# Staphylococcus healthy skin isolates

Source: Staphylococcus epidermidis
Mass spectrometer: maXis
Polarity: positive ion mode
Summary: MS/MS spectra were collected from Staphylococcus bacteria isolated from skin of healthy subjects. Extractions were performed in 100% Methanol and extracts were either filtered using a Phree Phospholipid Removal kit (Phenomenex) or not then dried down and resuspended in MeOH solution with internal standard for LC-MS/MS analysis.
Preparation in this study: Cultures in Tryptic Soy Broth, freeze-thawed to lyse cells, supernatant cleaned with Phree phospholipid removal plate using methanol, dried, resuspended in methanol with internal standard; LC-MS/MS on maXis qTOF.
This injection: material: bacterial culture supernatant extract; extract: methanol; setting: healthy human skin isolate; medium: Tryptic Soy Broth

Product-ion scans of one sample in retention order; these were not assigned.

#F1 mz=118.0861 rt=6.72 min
118.087 [100]

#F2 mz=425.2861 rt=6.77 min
116.043 [77]  147.078 [38]  211.141 [72]  358.229 [62]  377.396 [52]  387.233 [47]  408.352 [78]  409.269 [100]  422.161 [33]

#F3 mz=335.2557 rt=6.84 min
184.156 [32]  200.862 [65]  209.123 [19]  217.076 [88]  218.099 [56]  219.053 [50]  276.193 [75]  276.972 [68]  279.236 [88]  319.293 [100]  333.104 [62]

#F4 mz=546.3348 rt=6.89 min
142.949 [8]  215.077 [8]  263.050 [35]  275.128 [7]  287.040 [7]  319.108 [44]  375.104 [9]  375.170 [95]  376.178 [17]  377.178 [9]  394.194 [7]  404.182 [10]  425.288 [8]  431.235 [47]  432.234 [21]  487.296 [100]  488.302 [27]  489.290 [7]

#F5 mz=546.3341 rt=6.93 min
263.043 [24]  264.053 [9]  319.105 [29]  319.136 [15]  320.105 [10]  330.213 [7]  335.921 [7]  375.099 [12]  375.170 [100]  376.167 [20]  377.173 [7]  431.225 [44]  435.660 [8]  487.203 [19]  487.293 [93]  488.297 [19]  489.292 [10]  543.301 [8]

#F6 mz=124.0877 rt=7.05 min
106.132 [4]  124.089 [100]

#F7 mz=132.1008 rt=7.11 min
86.096 [27]  87.099 [15]  121.965 [28]  132.099 [100]

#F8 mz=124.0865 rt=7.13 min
113.968 [4]  116.976 [10]  124.089 [100]

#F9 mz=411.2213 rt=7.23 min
118.087 [17]  174.082 [17]  209.075 [15]  251.082 [17]  304.146 [18]  337.719 [6]  353.270 [100]  354.268 [12]  395.365 [13]  409.161 [14]  409.273 [9]

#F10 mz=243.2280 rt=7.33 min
85.100 [5]  93.063 [5]  117.091 [6]  121.109 [2]  131.108 [6]  136.115 [4]  145.124 [5]  181.154 [3]  200.063 [4]  213.189 [4]  221.066 [4]  225.120 [3]  243.231 [100]

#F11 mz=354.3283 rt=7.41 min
93.035 [25]  97.105 [18]  111.111 [18]  117.073 [23]  118.073 [18]  131.089 [18]  133.097 [19]  170.151 [23]  175.128 [29]  205.192 [18]  207.173 [21]  227.198 [19]  228.192 [19]  239.230 [29]  301.296 [19]  313.296 [45]  331.303 [100]  336.310 [27]

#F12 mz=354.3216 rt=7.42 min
80.946 [19]  95.081 [20]  97.106 [31]  101.063 [22]  117.076 [23]  118.083 [42]  141.108 [19]  164.924 [29]  173.153 [23]  195.178 [22]  211.173 [22]  270.846 [20]  317.274 [21]  331.253 [51]  331.300 [100]  333.302 [36]  336.312 [33]  354.318 [93]

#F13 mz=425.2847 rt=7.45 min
80.948 [32]  99.102 [26]  147.045 [100]  158.912 [72]  183.146 [65]  198.119 [71]  247.087 [71]  330.088 [46]  361.214 [76]  367.253 [43]  379.135 [26]  387.236 [68]  407.355 [78]  423.243 [79]

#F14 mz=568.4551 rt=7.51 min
114.967 [48]  123.116 [62]  287.149 [28]  311.290 [100]  312.291 [89]  354.786 [41]  361.284 [52]  364.919 [35]  367.062 [22]  368.346 [72]  369.297 [28]  369.371 [69]  395.373 [70]  522.138 [35]  553.382 [30]  565.376 [39]  566.360 [72]  566.594 [32]

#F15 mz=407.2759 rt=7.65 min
101.056 [8]  174.970 [10]  220.155 [5]  250.187 [6]  251.176 [10]  272.065 [5]  321.085 [3]  349.785 [8]  369.792 [5]  391.246 [2]  405.240 [7]  407.274 [100]

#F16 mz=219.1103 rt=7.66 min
109.102 [18]  177.953 [28]  219.112 [100]

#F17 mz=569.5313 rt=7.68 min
197.080 [75]  200.200 [31]  230.113 [20]  241.935 [31]  242.846 [58]  295.276 [42]  301.218 [71]  317.195 [61]  317.264 [100]  361.883 [88]  533.668 [32]

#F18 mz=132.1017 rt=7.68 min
86.094 [31]  121.967 [60]  122.965 [11]  132.100 [100]

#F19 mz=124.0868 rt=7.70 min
123.963 [20]  124.085 [100]  124.357 [3]

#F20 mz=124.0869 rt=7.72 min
123.964 [24]  124.039 [8]  124.061 [12]  124.084 [100]

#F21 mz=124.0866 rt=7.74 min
83.046 [12]  124.084 [100]

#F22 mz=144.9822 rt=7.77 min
103.954 [10]  121.967 [100]  122.974 [4]  123.964 [8]  131.935 [4]  131.962 [19]  133.964 [7]  144.981 [100]

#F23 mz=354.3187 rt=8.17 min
78.007 [11]  97.049 [14]  117.068 [10]  131.085 [10]  191.137 [8]  217.114 [9]  257.827 [10]  261.168 [12]  311.276 [11]  313.278 [20]  314.272 [15]  314.295 [10]  331.301 [100]  332.018 [7]  332.303 [21]  349.265 [12]  352.233 [8]  354.315 [79]

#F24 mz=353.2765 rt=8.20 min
97.098 [53]  125.090 [70]  151.147 [65]  170.084 [53]  209.186 [54]  261.120 [18]  293.167 [54]  312.089 [84]  329.324 [49]  331.305 [100]  351.220 [48]

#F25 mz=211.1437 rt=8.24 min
153.121 [6]  211.142 [100]

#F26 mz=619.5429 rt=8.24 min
167.932 [26]  171.950 [25]  212.921 [27]  228.059 [26]  248.999 [32]  269.929 [29]  269.996 [39]  289.944 [73]  291.935 [48]  308.936 [23]  308.959 [25]  393.965 [50]  396.899 [23]  477.915 [23]  540.013 [59]  558.004 [37]  612.052 [24]  619.541 [100]

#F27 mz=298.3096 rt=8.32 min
135.117 [65]  199.078 [61]  221.220 [100]  255.963 [49]  257.257 [43]  258.254 [64]  273.940 [33]  279.229 [52]

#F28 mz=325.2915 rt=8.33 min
109.098 [16]  167.183 [10]  184.982 [11]  263.131 [7]  267.267 [18]  282.813 [8]  285.241 [14]  285.280 [59]  290.120 [8]  303.292 [7]  323.166 [12]  325.294 [100]

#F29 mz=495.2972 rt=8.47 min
81.872 [3]  162.900 [7]  284.818 [4]  316.778 [2]  353.267 [11]  378.074 [5]  381.291 [4]  399.280 [3]  474.313 [4]  479.488 [5]  492.405 [3]  493.365 [3]  495.300 [100]

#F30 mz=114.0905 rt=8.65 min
113.070 [11]  114.069 [11]  114.091 [100]

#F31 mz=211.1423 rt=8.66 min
98.068 [11]  171.050 [7]  183.153 [12]  211.141 [100]

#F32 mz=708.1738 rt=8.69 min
181.086 [8]  223.065 [23]  301.078 [6]  342.000 [6]  355.069 [7]  356.063 [6]  357.072 [8]  362.029 [6]  372.107 [12]  373.056 [15]  373.105 [13]  374.102 [9]  375.085 [10]  430.087 [7]  447.104 [7]  448.109 [14]  449.104 [9]  708.172 [100]

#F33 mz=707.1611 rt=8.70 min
87.046 [6]  207.033 [5]  223.063 [5]  225.063 [8]  268.993 [8]  298.048 [6]  298.093 [5]  299.056 [7]  299.082 [9]  300.070 [11]  355.065 [8]  360.026 [6]  371.100 [15]  372.099 [13]  373.092 [5]  431.095 [12]  447.120 [11]  707.171 [100]

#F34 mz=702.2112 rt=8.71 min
223.063 [35]  225.048 [33]  268.980 [18]  281.048 [25]  297.076 [19]  299.059 [70]  355.066 [70]  356.078 [20]  359.022 [55]  371.102 [100]  372.098 [57]  373.075 [18]  373.105 [23]  429.082 [22]  430.083 [24]  445.119 [28]  446.124 [30]  447.120 [21]

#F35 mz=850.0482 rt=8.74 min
235.055 [11]  237.115 [17]  249.901 [11]  255.130 [13]  291.220 [11]  296.991 [11]  299.932 [11]  315.953 [13]  335.186 [12]  363.182 [12]  463.215 [13]  583.963 [13]  656.725 [14]  676.965 [14]  808.002 [100]  809.012 [50]  848.472 [14]  850.045 [27]

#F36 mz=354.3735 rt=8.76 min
105.911 [38]  154.076 [92]  197.107 [62]  285.008 [60]  291.156 [74]  293.991 [100]  312.145 [57]  314.283 [87]  352.334 [92]

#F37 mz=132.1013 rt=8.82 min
86.095 [20]  103.953 [8]  121.965 [100]  123.958 [3]  132.104 [62]

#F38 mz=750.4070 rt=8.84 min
287.118 [6]  331.146 [5]  387.194 [8]  431.131 [5]  471.133 [7]  487.172 [8]  505.194 [6]  653.296 [6]  693.347 [25]  694.358 [18]  695.318 [6]  695.354 [9]  709.246 [5]  709.387 [100]  710.289 [6]  710.380 [68]  711.381 [61]  712.385 [23]

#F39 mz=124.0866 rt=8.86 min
105.956 [1]  124.086 [100]

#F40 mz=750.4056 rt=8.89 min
175.132 [6]  233.126 [4]  358.793 [4]  472.144 [5]  487.184 [5]  489.194 [4]  692.970 [4]  693.351 [16]  694.362 [8]  695.340 [4]  695.388 [4]  709.375 [100]  710.335 [14]  710.387 [41]  711.292 [4]  711.369 [37]  712.385 [12]  750.403 [7]

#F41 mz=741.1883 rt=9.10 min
239.094 [20]  281.053 [17]  283.024 [20]  299.061 [100]  300.048 [29]  300.066 [28]  301.058 [21]  341.008 [14]  344.966 [17]  355.077 [20]  359.031 [12]  415.036 [11]  429.090 [47]  430.100 [11]  503.103 [34]  504.100 [16]  505.100 [11]  685.424 [12]

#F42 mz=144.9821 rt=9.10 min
103.956 [10]  121.966 [100]  122.969 [4]  131.964 [12]  132.962 [3]  144.981 [84]

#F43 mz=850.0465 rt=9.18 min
142.941 [16]  175.135 [21]  176.001 [21]  184.104 [25]  188.116 [18]  247.932 [17]  287.155 [17]  310.835 [16]  381.948 [22]  445.110 [20]  471.968 [16]  583.969 [20]  638.911 [20]  675.985 [21]  807.872 [17]  807.993 [100]  809.018 [40]  850.041 [57]

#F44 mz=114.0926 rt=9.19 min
97.068 [14]  114.092 [100]

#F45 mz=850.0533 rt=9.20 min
223.067 [33]  227.925 [30]  246.072 [25]  355.084 [63]  359.036 [27]  371.099 [31]  430.270 [25]  445.123 [30]  447.112 [25]  523.952 [35]  563.995 [31]  665.030 [24]  676.901 [26]  685.458 [25]  703.285 [30]  807.995 [100]  809.002 [47]  850.044 [46]

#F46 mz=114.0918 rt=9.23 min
105.794 [12]  114.092 [100]

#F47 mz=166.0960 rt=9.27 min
124.090 [100]  126.961 [66]

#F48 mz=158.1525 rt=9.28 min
135.987 [6]  158.153 [100]

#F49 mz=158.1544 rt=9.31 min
117.953 [11]  158.155 [100]

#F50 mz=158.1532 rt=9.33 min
102.089 [22]  115.970 [23]  135.973 [33]  158.157 [100]

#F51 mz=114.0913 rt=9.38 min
114.069 [13]  114.092 [100]  114.233 [4]

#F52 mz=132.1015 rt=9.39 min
86.079 [7]  86.095 [24]  87.098 [4]  121.966 [36]  122.974 [6]  132.100 [100]

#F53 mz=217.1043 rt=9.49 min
172.135 [10]  195.966 [10]  199.070 [8]  200.994 [4]  217.107 [100]

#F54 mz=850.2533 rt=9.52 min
223.063 [19]  266.995 [14]  285.008 [35]  297.083 [24]  299.065 [32]  355.070 [96]  356.071 [29]  357.075 [17]  359.026 [19]  371.101 [100]  372.104 [43]  373.098 [32]  429.087 [23]  445.119 [44]  446.125 [19]  447.118 [14]  807.975 [14]  850.249 [24]

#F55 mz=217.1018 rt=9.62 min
132.104 [19]  133.931 [13]  153.939 [19]  192.962 [20]  215.122 [24]  217.103 [100]

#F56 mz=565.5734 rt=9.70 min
215.173 [12]  270.319 [12]  281.267 [14]  281.296 [27]  282.277 [63]  283.270 [19]  299.300 [20]  300.318 [11]  309.337 [19]  310.278 [14]  310.312 [100]  311.317 [26]  327.350 [22]  329.333 [13]  339.225 [9]  519.158 [12]  562.361 [12]  565.567 [77]

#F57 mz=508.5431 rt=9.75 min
141.164 [5]  164.929 [5]  201.116 [6]  207.208 [5]  226.197 [6]  254.249 [8]  256.264 [14]  265.183 [4]  282.282 [13]  283.194 [4]  299.315 [5]  351.074 [4]  396.093 [5]  425.283 [5]  461.316 [7]  506.397 [5]  506.529 [5]  508.542 [100]

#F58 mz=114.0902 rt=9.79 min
75.141 [6]  114.089 [100]

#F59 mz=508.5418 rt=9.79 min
97.104 [5]  99.049 [4]  111.117 [3]  183.205 [4]  226.219 [4]  254.245 [10]  256.270 [4]  263.239 [4]  267.025 [4]  269.043 [5]  276.981 [3]  282.283 [9]  284.294 [9]  314.971 [4]  327.321 [4]  338.128 [4]  466.934 [3]  508.545 [100]

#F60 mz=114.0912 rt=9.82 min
111.513 [12]  114.090 [100]

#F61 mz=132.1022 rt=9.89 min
86.093 [33]  121.964 [67]  122.833 [5]  123.965 [15]  132.103 [100]

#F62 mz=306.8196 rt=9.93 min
166.105 [23]  167.998 [31]  186.012 [29]  204.020 [52]  228.019 [31]  229.022 [21]  251.012 [9]  264.983 [18]  268.065 [100]  269.763 [5]  284.041 [21]  285.034 [21]  305.250 [17]

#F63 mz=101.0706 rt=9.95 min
100.082 [9]  101.020 [14]  101.071 [100]
